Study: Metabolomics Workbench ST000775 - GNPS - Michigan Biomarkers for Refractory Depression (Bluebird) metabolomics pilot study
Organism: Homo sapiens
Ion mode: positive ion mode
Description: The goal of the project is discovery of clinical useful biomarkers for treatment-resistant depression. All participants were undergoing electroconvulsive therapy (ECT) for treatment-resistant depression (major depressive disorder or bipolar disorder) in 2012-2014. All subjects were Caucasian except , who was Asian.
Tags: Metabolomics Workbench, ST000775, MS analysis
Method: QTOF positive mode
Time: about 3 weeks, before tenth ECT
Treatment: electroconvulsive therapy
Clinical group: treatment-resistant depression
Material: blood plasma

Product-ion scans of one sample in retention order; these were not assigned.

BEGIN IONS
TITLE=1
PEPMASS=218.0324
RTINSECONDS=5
201.1032 10
200.0088 4
183.0957 4
176.0109 3
159.0236 4
158.9891 9
158.0050 62
139.9940 12
129.0479 9
116.9778 3
98.9706 100
97.9881 4
71.9508 5
54.9858 5
END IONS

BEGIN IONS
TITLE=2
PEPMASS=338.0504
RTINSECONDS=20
285.0350 17
283.0373 2
232.0347 9
230.0363 5
196.0624 3
194.0602 3
179.0324 99
177.0354 100
124.0345 2
105.0855 4
90.0570 4
88.0604 18
73.0326 5
71.0351 19
END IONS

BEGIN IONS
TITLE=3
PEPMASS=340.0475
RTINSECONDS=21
287.0434 8
285.0498 5
234.0435 4
232.0429 5
196.0679 2
181.0371 34
179.0408 100
177.0437 34
105.0905 3
90.0615 6
88.0648 12
73.0352 7
71.0386 12
END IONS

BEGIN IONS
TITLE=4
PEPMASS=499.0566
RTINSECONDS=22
446.0502 14
393.0499 20
391.0524 25
340.0490 81
338.0504 100
287.0554 17
287.0418 35
285.0487 84
283.0507 15
232.0447 19
196.0673 10
181.0400 11
179.0403 76
177.0437 77
END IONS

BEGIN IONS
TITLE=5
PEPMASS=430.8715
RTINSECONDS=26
430.8700 9
332.8955 74
234.9173 100
136.9402 84
END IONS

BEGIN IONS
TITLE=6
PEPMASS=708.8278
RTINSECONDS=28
708.8298 71
648.6963 14
610.8750 50
610.8432 86
528.8381 17
512.8719 100
430.8797 17
414.8935 45
332.9091 25
332.8902 63
316.9214 67
234.9168 79
218.9397 22
136.9391 27
END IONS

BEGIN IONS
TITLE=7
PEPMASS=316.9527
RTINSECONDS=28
234.9193 16
218.9448 40
196.9547 2
136.9408 100
END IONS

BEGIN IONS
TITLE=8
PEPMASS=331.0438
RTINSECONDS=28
331.0476 100
287.0561 40
270.9494 91
269.0457 18
251.0433 4
251.0247 5
243.0667 7
232.9954 10
227.0432 4
225.0561 15
207.0471 17
183.0503 6
181.0680 7
136.9397 7
END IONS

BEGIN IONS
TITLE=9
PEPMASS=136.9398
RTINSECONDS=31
136.9432 100
109.0755 1
94.9313 3
78.9403 1
65.0414 2
END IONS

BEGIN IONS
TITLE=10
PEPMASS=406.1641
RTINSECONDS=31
406.1663 55
389.1855 43
371.2540 4
346.0223 100
302.0265 12
284.0206 10
268.1327 4
258.0370 4
242.0125 4
214.0497 5
210.0879 10
121.0652 5
106.0740 5
105.0710 8
END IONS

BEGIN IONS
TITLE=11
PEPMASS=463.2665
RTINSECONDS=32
463.2650 100
446.3164 2
427.3332 1
400.9816 1
376.2981 2
376.2586 25
359.2262 1
320.9612 2
317.0932 1
292.1909 1
112.8972 1
88.0788 2
END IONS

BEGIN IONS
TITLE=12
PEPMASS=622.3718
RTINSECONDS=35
587.3817 3
428.1747 11
428.1543 11
426.1446 8
414.2176 27
404.2139 6
398.2395 16
387.1845 11
219.1747 100
203.1508 7
105.0679 3
END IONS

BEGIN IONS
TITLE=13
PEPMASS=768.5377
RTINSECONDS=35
768.5356 18
751.5101 17
393.2862 75
376.2596 100
375.0621 2
END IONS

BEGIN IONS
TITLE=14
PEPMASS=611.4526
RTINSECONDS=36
611.4515 100
425.1251 3
417.2190 5
415.2380 1
415.2279 1
414.2119 2
398.2460 2
377.4380 1
376.2585 58
355.0912 2
235.0656 1
219.1754 34
195.0314 3
END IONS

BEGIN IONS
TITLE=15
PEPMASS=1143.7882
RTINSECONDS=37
1143.7880 19
768.5350 75
751.5103 33
393.2857 100
376.2590 55
END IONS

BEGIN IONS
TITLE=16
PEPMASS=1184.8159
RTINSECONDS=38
1184.8197 15
809.5594 34
434.3117 100
376.2631 2
END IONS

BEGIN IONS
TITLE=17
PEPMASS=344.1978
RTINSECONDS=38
344.2017 78
327.1978 8
327.0779 66
327.0127 12
286.1472 75
285.2021 8
251.0036 7
233.0339 5
201.0543 41
174.9911 8
171.0447 6
135.0441 7
85.0287 13
59.0626 100
END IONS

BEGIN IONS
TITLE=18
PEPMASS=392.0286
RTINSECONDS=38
376.2610 91
376.2347 7
375.2450 30
374.2574 17
332.1237 9
332.0474 100
331.0495 45
288.0634 16
271.9374 3
226.0536 12
207.0453 7
182.0702 9
149.0291 8
124.0044 10
END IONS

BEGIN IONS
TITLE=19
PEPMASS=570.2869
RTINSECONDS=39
570.2889 100
195.0364 100
134.9774 3
116.9687 12
END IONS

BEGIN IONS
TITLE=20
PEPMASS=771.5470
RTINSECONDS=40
771.5487 35
754.5312 6
754.4997 12
399.2455 3
398.2463 10
396.2942 21
395.2921 42
394.2889 40
393.2860 16
379.2685 35
378.2650 100
377.2625 96
376.2577 46
END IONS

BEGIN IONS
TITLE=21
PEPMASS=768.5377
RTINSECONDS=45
768.5384 15
751.5103 8
393.2871 52
376.2599 100
END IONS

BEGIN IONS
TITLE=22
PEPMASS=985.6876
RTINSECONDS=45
985.6872 20
610.4341 86
376.2617 7
235.1809 100
END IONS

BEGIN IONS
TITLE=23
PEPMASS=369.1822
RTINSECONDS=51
313.1187 100
308.9991 4
308.9768 4
257.0770 5
257.0624 4
257.0449 4
175.0195 10
83.0500 21
55.0570 3
END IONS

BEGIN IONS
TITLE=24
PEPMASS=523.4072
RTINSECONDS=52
506.2063 7
467.1808 3
450.1536 100
449.1501 25
394.0907 38
393.0872 19
392.8426 2
338.0288 8
337.0263 8
260.9970 5
END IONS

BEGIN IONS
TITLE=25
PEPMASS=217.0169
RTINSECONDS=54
217.0182 100
184.1247 3
158.0132 4
157.0114 4
153.0768 2
121.1138 2
118.0879 1
115.9612 2
98.9757 13
74.9311 1
END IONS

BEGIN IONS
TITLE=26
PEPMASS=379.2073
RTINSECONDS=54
282.2062 17
280.0941 75
279.0935 10
276.9763 10
275.0166 23
258.9788 13
258.9556 26
256.9843 16
219.2050 12
214.9541 100
212.8865 12
202.0519 9
149.0307 10
149.0215 17
END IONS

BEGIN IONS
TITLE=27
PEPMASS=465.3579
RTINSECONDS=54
465.3582 49
448.2109 100
448.1672 4
447.3426 17
429.3365 15
405.2284 8
405.1669 10
392.1453 6
385.2891 6
279.2220 5
195.0331 14
165.0353 9
116.9626 5
59.0635 18
END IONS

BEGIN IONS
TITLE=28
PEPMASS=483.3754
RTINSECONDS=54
483.3742 83
466.3818 26
466.3658 100
466.3456 20
448.3569 85
448.3363 70
430.3486 95
430.3247 26
412.3231 64
402.3499 38
402.3232 25
394.3145 25
388.3249 31
195.0318 48
END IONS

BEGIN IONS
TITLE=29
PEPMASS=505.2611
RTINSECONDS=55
505.2664 100
449.1461 10
447.1995 11
444.9745 4
393.1040 11
393.0878 50
384.9710 11
362.9286 6
337.0211 5
322.9044 3
311.2405 4
227.1151 5
100.1131 10
59.0638 7
END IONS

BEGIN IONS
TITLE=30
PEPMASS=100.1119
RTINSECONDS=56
100.1145 67
83.0873 70
67.0559 2
55.0570 100
53.0401 4
END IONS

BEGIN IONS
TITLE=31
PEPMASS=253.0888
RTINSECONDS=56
253.0916 13
195.0345 100
152.9880 3
147.1183 2
134.9789 6
116.9673 62
114.9522 2
88.9379 3
59.0622 34
END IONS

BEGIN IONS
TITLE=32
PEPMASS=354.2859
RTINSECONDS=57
337.3055 27
337.2744 27
337.1695 18
319.2642 26
319.2150 35
294.0103 25
237.0791 23
232.9814 45
195.0229 27
175.1362 100
161.0961 19
103.0778 87
59.0622 56
59.0516 22
END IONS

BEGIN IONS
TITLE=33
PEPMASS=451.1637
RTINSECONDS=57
451.1612 100
433.1651 6
395.1081 17
395.0896 12
390.9680 9
387.2016 6
377.0960 21
369.1566 3
339.0275 5
331.1307 20
321.0255 4
275.0718 5
231.0809 4
175.0178 6
END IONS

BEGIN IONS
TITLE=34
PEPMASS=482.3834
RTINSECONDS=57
482.3801 12
465.3693 54
465.3495 59
447.3468 100
429.3372 69
419.3566 31
411.3253 40
401.3368 15
393.3130 19
283.1945 10
283.1773 18
279.2250 10
195.0340 29
191.1419 7
END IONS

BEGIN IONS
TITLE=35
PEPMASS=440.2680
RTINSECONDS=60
440.2644 100
423.3410 29
423.3202 58
423.2294 35
405.3226 17
405.2758 23
380.1689 22
369.3136 22
369.2767 27
339.2176 24
311.1134 70
198.9911 61
180.9770 55
100.1141 17
END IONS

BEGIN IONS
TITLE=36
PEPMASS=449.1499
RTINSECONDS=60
449.1471 100
431.3471 8
413.3472 4
393.0827 45
337.0288 12
337.0113 4
303.2216 3
288.1005 4
288.0805 3
287.0873 6
286.0933 4
285.1151 1
260.9905 8
59.0620 4
END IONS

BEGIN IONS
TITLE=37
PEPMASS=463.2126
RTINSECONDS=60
463.2112 100
445.3268 1
428.2598 4
409.3232 4
381.1106 6
376.2816 3
376.2604 18
376.2382 10
375.0733 3
293.1881 4
245.0889 1
195.0403 3
88.0759 5
59.0627 23
END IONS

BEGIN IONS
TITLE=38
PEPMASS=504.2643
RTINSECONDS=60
487.3925 100
469.3474 21
446.1343 29
444.0007 66
424.3650 61
424.3531 23
407.3360 47
383.9537 27
317.2772 15
281.2474 44
171.1420 18
135.1249 13
133.0815 13
100.1118 39
END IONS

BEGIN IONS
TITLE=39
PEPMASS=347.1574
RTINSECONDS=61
347.1575 100
303.0268 11
303.0195 7
302.9912 9
285.0163 9
237.0890 4
198.1273 25
195.0328 11
140.9924 2
111.0981 4
98.9874 8
91.0722 5
91.0545 24
59.0630 17
END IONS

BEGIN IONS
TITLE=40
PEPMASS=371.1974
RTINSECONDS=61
371.2002 100
329.0043 38
315.1370 81
310.9995 19
268.2671 82
259.1863 12
195.0411 60
195.0317 28
175.0134 49
129.0537 10
116.9737 10
116.9674 22
100.1133 7
59.0634 62
END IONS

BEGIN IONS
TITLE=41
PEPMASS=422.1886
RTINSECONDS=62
405.3069 10
405.1612 100
387.3092 5
380.1573 2
377.2715 16
349.0952 89
317.9518 2
293.0334 18
231.0767 4
175.0143 11
119.0246 3
END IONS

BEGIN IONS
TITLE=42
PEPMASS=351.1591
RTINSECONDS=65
351.1562 31
295.1040 13
277.1079 31
277.0909 100
277.0775 51
259.0919 9
250.9906 6
233.0605 11
231.0902 17
221.0907 22
202.0865 5
193.0657 80
165.0602 9
128.9504 6
END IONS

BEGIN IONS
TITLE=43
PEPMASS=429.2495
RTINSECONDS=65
383.3496 20
383.3306 30
376.2433 7
371.3279 33
371.0507 100
325.2000 6
308.9716 6
268.2623 62
239.1285 16
235.1913 27
235.1805 27
195.0404 27
195.0291 17
59.0631 66
END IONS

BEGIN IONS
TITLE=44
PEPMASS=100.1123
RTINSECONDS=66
100.1137 52
83.0870 72
55.0568 100
53.0411 3
END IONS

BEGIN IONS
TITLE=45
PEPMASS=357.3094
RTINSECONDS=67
357.3083 67
340.3229 7
340.2435 3
340.1748 23
296.9402 9
228.0470 8
195.9196 8
129.0912 2
105.0674 4
59.0619 100
END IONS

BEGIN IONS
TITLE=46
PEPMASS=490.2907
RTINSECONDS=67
490.2955 100
473.3276 2
473.1572 8
431.2344 15
431.2128 57
285.2384 10
195.0415 3
195.0348 13
146.9862 4
104.1103 16
86.0992 2
END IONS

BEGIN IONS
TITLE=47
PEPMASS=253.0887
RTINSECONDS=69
253.0879 13
195.0354 100
152.9872 3
134.9783 6
116.9681 62
114.9530 3
88.9359 3
59.0621 36
END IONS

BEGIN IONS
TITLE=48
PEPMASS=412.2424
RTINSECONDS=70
395.3347 87
377.3057 70
359.2881 47
355.1664 18
352.0302 18
341.2804 35
299.2076 22
293.0021 100
250.9929 25
232.9846 97
217.0155 37
150.0266 15
100.1258 16
100.1113 96
END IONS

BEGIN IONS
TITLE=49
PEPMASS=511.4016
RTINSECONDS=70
511.4062 31
494.3920 50
493.4009 13
476.3967 13
476.3846 52
475.3643 49
473.3049 26
458.3898 26
458.3709 90
448.3338 25
390.9670 100
359.3244 23
317.1572 27
232.9864 43
END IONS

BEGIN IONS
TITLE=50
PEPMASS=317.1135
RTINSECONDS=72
317.1161 100
300.2597 6
282.2513 26
264.2424 11
256.9745 24
256.9569 14
246.2244 4
196.9505 9
196.9195 6
196.9104 5
164.1505 5
134.1128 5
98.9750 10
95.0847 5
END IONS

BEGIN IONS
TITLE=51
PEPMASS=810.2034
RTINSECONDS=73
810.2021 84
616.1760 100
557.1568 3
END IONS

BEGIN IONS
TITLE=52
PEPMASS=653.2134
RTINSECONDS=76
653.2142 100
636.4522 3
636.3754 3
593.3770 6
593.2887 4
593.2675 1
429.3092 1
314.9836 1
185.0773 2
184.0732 5
182.0885 1
59.0622 11
58.8871 1
END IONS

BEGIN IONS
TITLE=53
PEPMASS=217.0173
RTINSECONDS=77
217.0172 100
173.0732 1
158.0111 9
157.0314 9
118.0887 1
111.0466 1
98.9866 1
98.9754 11
97.9907 1
59.0665 1
END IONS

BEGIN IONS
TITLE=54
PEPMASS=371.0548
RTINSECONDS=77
371.0578 100
355.0644 14
354.2590 7
353.0395 13
329.0059 33
268.9468 6
268.2740 7
215.0895 19
211.0513 8
195.0329 78
159.0172 35
147.1180 9
116.9667 39
59.0622 24
END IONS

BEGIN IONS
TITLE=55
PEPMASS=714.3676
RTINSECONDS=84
714.3674 16
520.3389 100
502.3283 6
184.0727 10
END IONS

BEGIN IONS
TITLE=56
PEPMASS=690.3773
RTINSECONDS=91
690.3758 25
630.1932 2
496.3389 100
478.3305 3
411.0462 3
217.0170 5
184.0730 33
END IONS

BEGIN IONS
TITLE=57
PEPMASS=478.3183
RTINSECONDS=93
461.3369 3
461.1808 10
460.2859 37
417.2409 3
405.1297 2
337.2742 100
306.2789 11
245.2301 4
100.1125 7
62.0613 3
END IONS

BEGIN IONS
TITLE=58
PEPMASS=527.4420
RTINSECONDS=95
527.4388 100
510.3963 1
510.3421 1
510.3206 3
509.2841 1
474.4229 2
328.2115 2
327.2087 1
217.0352 3
195.0278 2
133.0857 2
59.0619 20
END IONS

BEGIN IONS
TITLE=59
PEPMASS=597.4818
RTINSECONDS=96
597.4818 54
537.2979 8
535.2861 70
518.3262 12
498.3414 100
497.3416 34
496.3397 9
480.3285 12
479.2489 10
478.2626 5
185.0738 5
184.0735 17
104.1068 10
59.0621 11
END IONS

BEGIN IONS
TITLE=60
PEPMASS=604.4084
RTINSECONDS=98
546.3560 100
528.3470 6
184.0732 10
104.1079 2
END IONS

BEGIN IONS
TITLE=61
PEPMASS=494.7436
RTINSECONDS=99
459.3302 53
441.3705 69
435.1609 34
431.1661 34
375.1931 16
228.9997 87
184.0721 100
183.0425 78
175.1515 22
166.0597 11
165.0301 32
END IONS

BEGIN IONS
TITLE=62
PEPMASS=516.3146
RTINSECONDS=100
516.3196 100
499.3535 15
497.3384 4
486.7813 13
481.4184 10
479.3354 26
479.2664 9
478.2576 9
445.3922 5
359.2000 10
314.2795 5
282.2513 4
184.0805 4
104.1083 12
END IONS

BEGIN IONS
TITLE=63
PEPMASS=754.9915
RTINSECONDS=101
754.9891 25
561.4136 3
519.2814 2
518.3253 100
507.3133 4
497.3368 6
496.3403 75
478.3416 4
478.3163 5
459.2913 4
459.2449 32
313.2791 4
184.0723 9
104.1091 5
END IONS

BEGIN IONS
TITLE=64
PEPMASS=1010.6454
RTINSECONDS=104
1010.6469 100
926.5343 5
845.4858 3
762.9840 5
544.3401 15
534.3253 5
534.2842 10
519.3361 3
518.3221 75
515.3110 6
496.3420 20
485.2569 3
459.2508 7
104.1076 3
END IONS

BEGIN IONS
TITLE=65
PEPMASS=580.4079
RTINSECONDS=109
580.4058 11
522.3544 100
504.3441 6
184.0729 13
104.1077 2
END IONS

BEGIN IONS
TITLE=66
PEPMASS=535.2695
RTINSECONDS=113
535.2743 100
476.2360 12
476.2241 17
435.1671 9
432.9619 9
345.2726 8
341.1819 12
255.1750 10
254.9596 15
195.0428 12
184.0710 13
119.0883 12
104.1060 9
59.0620 28
END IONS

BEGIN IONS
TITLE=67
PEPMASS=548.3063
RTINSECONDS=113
548.3139 100
531.3834 2
530.3450 2
513.3682 2
489.2688 2
489.2396 19
488.3124 3
428.0132 2
407.3272 3
327.2965 2
195.0366 3
184.0735 38
162.9568 3
86.0966 1
END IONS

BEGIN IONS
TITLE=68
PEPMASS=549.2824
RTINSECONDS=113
549.2889 100
547.5427 1
493.2301 1
491.2339 1
490.2536 1
490.2271 1
435.1747 2
408.3174 2
229.0016 1
195.0352 2
185.0706 1
184.0725 4
183.0471 1
59.0628 15
END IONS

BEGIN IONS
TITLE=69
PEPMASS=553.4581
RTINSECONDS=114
553.4558 100
536.4114 5
536.3852 2
535.3512 3
518.4091 7
510.2675 10
497.1090 6
497.0823 5
493.3252 4
475.4017 4
475.2971 4
319.1903 3
195.0379 5
59.0608 33
END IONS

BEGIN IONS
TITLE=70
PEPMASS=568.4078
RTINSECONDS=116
568.4062 12
510.3525 100
509.2592 2
492.3478 5
184.0726 21
END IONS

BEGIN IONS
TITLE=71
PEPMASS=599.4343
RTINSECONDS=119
599.4371 67
526.2940 3
470.2243 5
337.2052 10
319.1944 100
219.1751 2
59.0621 10
END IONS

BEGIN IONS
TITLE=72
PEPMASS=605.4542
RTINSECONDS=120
411.0458 31
325.2108 100
217.0180 42
195.0357 4
END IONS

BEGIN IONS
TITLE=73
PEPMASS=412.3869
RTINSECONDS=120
412.3863 100
395.3244 6
359.2968 5
352.0384 13
311.0232 7
293.0064 21
232.9855 28
218.0220 98
217.0180 94
150.0266 6
146.8702 6
100.1136 30
83.0852 5
59.0631 67
END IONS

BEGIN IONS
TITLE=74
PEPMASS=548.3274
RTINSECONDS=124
530.3575 24
505.2878 6
492.2729 10
489.2369 100
487.2847 6
433.2055 3
407.3170 6
365.3133 3
195.0371 10
184.0739 70
124.9998 3
104.1070 39
86.0990 6
59.0624 4
END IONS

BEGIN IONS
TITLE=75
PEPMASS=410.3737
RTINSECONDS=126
410.3737 100
393.3095 3
393.2294 13
375.3218 2
375.2459 2
374.3269 2
279.1565 3
261.1538 2
167.0354 3
151.0770 2
149.0233 33
115.0775 2
113.1328 2
59.0626 34
END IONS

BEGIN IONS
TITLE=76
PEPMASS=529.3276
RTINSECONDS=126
529.3265 100
512.3923 5
493.3334 9
492.3425 11
492.2787 3
473.0895 3
445.2116 14
335.2206 13
335.1432 4
335.1262 3
217.0186 10
192.9492 3
104.1056 8
59.0616 4
END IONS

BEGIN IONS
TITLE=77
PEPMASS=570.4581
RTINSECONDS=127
570.4547 100
553.4279 14
512.3585 25
511.2795 8
511.1960 12
455.1340 12
371.2270 19
195.0342 6
185.0754 5
184.0750 7
177.1125 4
133.0854 5
104.1074 4
89.0617 5
END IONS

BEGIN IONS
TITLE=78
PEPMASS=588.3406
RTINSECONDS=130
532.2576 4
489.2159 3
433.1522 100
377.0917 13
321.0297 2
244.9990 3
100.1128 50
83.0865 4
END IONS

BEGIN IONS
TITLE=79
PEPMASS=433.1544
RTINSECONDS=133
433.1532 100
377.0899 42
335.1766 16
321.0274 23
279.1139 11
271.2076 7
244.9956 6
223.0515 11
215.1422 5
205.0420 2
159.0804 2
147.1164 5
147.0196 4
57.0726 2
END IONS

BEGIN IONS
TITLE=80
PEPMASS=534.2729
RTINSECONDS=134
534.2759 65
489.2240 2
489.2011 4
475.2671 4
433.1524 100
377.0909 21
335.1811 3
321.0262 9
271.1979 2
244.9940 8
END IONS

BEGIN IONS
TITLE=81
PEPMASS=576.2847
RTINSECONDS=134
576.2804 100
558.4525 2
520.2183 4
516.3431 1
489.2168 5
456.1671 2
433.1546 35
412.1694 3
411.1679 1
377.1066 3
377.0869 4
321.0294 2
244.9953 1
88.0763 13
END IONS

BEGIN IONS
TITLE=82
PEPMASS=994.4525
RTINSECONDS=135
994.4509 28
977.4489 3
977.4132 5
921.3704 2
921.3357 2
865.3475 6
865.3011 6
865.2524 3
546.3395 3
506.2416 30
489.2103 100
433.1512 38
377.0894 27
END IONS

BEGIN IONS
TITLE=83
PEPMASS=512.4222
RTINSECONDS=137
495.4017 39
494.3439 16
477.3925 55
459.3824 34
456.1397 100
455.1328 20
453.1833 10
441.3713 18
431.3905 9
327.1983 18
263.2384 9
186.0779 7
185.0779 7
184.0735 25
END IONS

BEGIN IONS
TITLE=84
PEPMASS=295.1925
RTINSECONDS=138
295.1961 100
237.0839 12
225.1087 1
196.0400 3
195.0368 15
134.9822 2
117.9712 1
116.9679 9
82.9820 1
72.9596 1
71.9513 1
56.9680 1
END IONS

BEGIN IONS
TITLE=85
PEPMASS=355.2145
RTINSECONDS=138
355.2165 10
313.2030 15
296.1953 2
295.1942 100
END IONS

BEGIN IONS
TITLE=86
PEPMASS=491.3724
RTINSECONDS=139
491.3774 100
456.3499 11
435.2127 20
435.1671 11
433.2447 6
431.1181 12
275.2196 7
275.1942 10
239.1592 51
235.0919 7
235.0771 12
229.0035 8
195.0428 13
195.0322 20
END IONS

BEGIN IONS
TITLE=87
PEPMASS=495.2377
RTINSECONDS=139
495.2384 30
477.3977 3
441.3865 12
301.2086 17
301.0893 5
301.0731 5
259.0742 4
238.9989 100
217.0172 39
198.0504 2
161.1380 4
59.0599 4
END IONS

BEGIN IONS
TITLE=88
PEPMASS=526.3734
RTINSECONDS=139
526.3780 100
524.6890 1
509.4045 3
509.2035 2
508.4019 2
508.3608 3
327.2033 7
198.0920 2
186.0792 14
185.0754 17
184.0737 36
177.1141 2
133.0838 3
125.0007 2
END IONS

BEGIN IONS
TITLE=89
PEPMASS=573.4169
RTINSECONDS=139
555.4371 9
541.4009 5
513.3348 7
513.3148 15
513.2352 7
513.2032 9
471.2004 28
453.1839 100
317.1777 19
316.9854 6
281.2426 8
263.1369 7
256.9626 8
195.0350 20
END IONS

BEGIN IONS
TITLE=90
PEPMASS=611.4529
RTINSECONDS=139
611.4574 23
594.4799 10
576.4695 13
569.4474 4
558.4648 4
551.4330 73
551.2488 3
524.3661 4
491.2167 6
355.2226 10
313.2068 19
296.1953 3
295.1955 100
279.2300 3
END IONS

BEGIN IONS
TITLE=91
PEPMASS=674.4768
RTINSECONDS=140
657.5007 81
657.4326 56
639.4811 58
639.4507 100
639.4255 54
615.3415 89
614.1902 46
573.4120 52
483.3591 71
469.3484 85
401.2096 69
383.2196 48
383.1977 52
184.0696 57
END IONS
